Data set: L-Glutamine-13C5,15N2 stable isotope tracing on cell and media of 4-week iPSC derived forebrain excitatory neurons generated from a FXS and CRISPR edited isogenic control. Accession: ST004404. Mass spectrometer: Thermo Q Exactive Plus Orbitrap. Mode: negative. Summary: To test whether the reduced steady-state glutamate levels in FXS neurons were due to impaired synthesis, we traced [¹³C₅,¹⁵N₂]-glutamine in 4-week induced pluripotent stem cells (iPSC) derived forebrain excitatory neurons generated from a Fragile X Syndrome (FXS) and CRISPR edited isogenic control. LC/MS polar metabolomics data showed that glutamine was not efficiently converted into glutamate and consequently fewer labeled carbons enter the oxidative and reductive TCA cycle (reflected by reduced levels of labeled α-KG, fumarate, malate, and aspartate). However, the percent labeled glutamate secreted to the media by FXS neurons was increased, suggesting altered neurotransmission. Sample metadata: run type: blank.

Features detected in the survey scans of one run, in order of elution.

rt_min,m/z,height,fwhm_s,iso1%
14.44,246.100,1.4e5,14,-
14.44,115.014,1.3e5,22,-
14.44,94.040,1.3e5,46,-
14.44,182.056,1.3e5,22,-
14.44,92.032,1.3e5,42,-
14.44,155.045,1.3e5,41,-
14.44,168.041,1.3e5,22,-
14.44,97.003,1.2e5,22,-
14.44,95.060,1.2e5,39,-
14.44,223.074,1.2e5,15,-
14.44,180.041,1.1e5,22,-
14.44,178.073,1.1e5,32,-
14.44,269.116,1.1e5,16,-
14.44,144.019,1.0e5,26,-
14.44,215.057,1.0e5,14,-
14.44,123.038,9.9e4,20,-
14.44,149.082,9.8e4,41,-
14.44,164.057,9.4e4,20,-
14.44,168.077,9.4e4,36,-
14.44,209.068,8.9e4,14,-
14.44,192.041,8.7e4,10,-
14.44,181.051,8.7e4,10,-
14.44,282.111,8.6e4,30,-
14.44,194.057,8.6e4,19,-
14.44,259.095,8.6e4,16,-
14.44,129.029,8.5e4,19,-
14.44,229.073,8.2e4,25,-
14.44,273.111,7.5e4,32,-
14.44,294.112,7.4e4,16,-
14.44,195.051,7.3e4,20,-
14.44,238.073,7.3e4,16,-
14.44,152.082,6.9e4,14,-
14.44,235.084,6.9e4,10,-
14.44,226.084,6.4e4,4,-
14.44,204.077,6.4e4,9,-
14.44,260.079,5.9e4,7,-
14.44,244.120,5.7e4,10,-
14.44,223.083,5.5e4,6,-
14.44,199.098,5.5e4,6,-
14.44,240.100,5.5e4,6,-
